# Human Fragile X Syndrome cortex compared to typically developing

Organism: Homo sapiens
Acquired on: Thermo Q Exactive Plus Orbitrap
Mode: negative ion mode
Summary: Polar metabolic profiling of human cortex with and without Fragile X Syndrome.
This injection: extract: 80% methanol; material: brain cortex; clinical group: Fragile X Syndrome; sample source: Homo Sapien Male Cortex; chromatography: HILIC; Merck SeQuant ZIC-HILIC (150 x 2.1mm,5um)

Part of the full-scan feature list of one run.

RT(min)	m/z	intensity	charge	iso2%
2.94	108.055	4.2e4	-	-
2.94	263.104	4.1e4	-	-
2.94	161.082	3.9e4	-	-
2.94	136.996	3.8e4	-	-
2.94	96.008	3.8e4	-	-
2.94	158.046	3.5e4	-	-
2.94	133.059	3.4e4	-	-
2.94	100.945	3.4e4	-	-
2.97	90.008	2.3e5	-	-
2.97	142.050	1.4e5	-	-
2.97	235.021	3.5e4	-	-
2.97	124.039	3.4e4	-	-
2.97	727.707	3.3e4	-	-
2.97	202.054	3.3e4	-	-
2.99	102.055	3.1e5	-	-
2.99	117.055	1.8e5	-	-
2.99	148.043	1.4e5	-	-
2.99	178.050	4.7e4	-	-
3.00	611.043	1.5e5	2	-
3.01	192.049	1.6e5	-	-
3.01	604.286	6.0e4	-	-
3.01	216.089	4.7e4	-	-
3.01	275.104	4.5e4	1	-
3.02	610.792	1.2e5	2	-
3.04	188.035	9.1e4	-	-
3.04	604.035	5.8e4	2	-
3.04	611.796	4.3e4	-	-
3.04	603.785	4.3e4	1	-
3.04	814.726	4.2e4	3	-
3.04	618.051	3.2e4	-	-
3.06	143.107	2.4e5	1	-
3.06	201.124	9.3e4	-	-
3.06	126.091	3.7e4	-	-
3.09	134.046	1.5e5	-	-
3.09	144.045	8.0e4	-	-
3.11	381.150	3.5e4	-	-
3.13	131.035	1.2e5	-	-
3.13	86.023	5.3e4	-	-
3.16	170.081	5.6e4	-	-
3.16	91.039	3.8e4	-	-
3.16	164.046	3.4e4	-	-
3.18	134.046	1.9e5	-	-
3.18	87.044	1.8e5	-	-
3.18	90.008	1.7e5	-	-
3.18	194.905	1.0e5	-	-
3.18	176.038	8.0e4	-	-
3.18	203.001	5.4e4	-	-
3.21	125.035	8.1e4	-	-
3.21	168.049	5.7e4	-	-
3.21	198.954	5.5e4	-	-
3.26	114.055	2.3e5	-	-
3.26	146.027	7.4e4	-	-
3.28	117.055	2.9e5	-	-
3.28	172.957	1.1e5	-	-
3.28	258.921	4.8e4	-	-
3.30	87.044	2.3e5	-	-
3.30	380.147	1.7e5	-	-
3.30	204.981	9.9e4	-	-
3.30	118.050	3.4e4	-	-
3.33	221.093	4.2e4	-	-
3.35	204.913	3.4e4	-	-
3.35	161.082	3.2e4	-	-
3.38	248.080	3.5e4	-	-
3.40	114.055	3.5e5	-	-
3.40	129.055	1.0e5	-	-
3.40	113.034	7.8e4	-	-
3.40	154.946	5.5e4	-	-
3.40	148.043	4.6e4	-	-
3.40	210.078	3.7e4	-	-
3.40	156.056	3.3e4	-	-
3.42	143.107	2.2e5	-	-
3.42	124.990	4.1e4	-	-
3.42	113.047	3.3e4	-	-
3.45	732.032	3.7e4	-	-
3.45	772.434	3.2e4	2	-
3.47	121.028	2.8e5	-	-
3.47	179.038	3.4e4	-	-
3.50	87.044	2.8e5	-	-
3.50	115.075	2.3e5	-	-
3.50	117.055	1.7e5	-	-
3.50	231.135	1.1e5	-	-
3.52	210.078	4.5e4	-	-
3.52	138.055	3.1e4	-	-
3.55	111.019	1.6e5	-	-
3.55	188.939	3.2e4	-	-
3.57	719.032	4.4e4	-	-
3.57	152.046	3.2e4	-	-
3.59	109.040	3.3e5	-	-
3.59	121.028	2.8e5	-	-
3.59	150.066	1.2e5	-	-
3.59	709.353	3.9e4	-	-
3.62	100.984	3.2e4	-	-
3.64	87.044	3.3e5	-	-
3.69	255.089	1.3e5	-	-
3.69	251.104	1.2e5	1	-
3.69	175.062	1.1e5	-	-
3.69	80.964	1.0e5	-	-
3.69	149.046	8.4e4	-	-
3.69	203.001	5.3e4	-	-
3.69	150.030	3.1e4	-	-
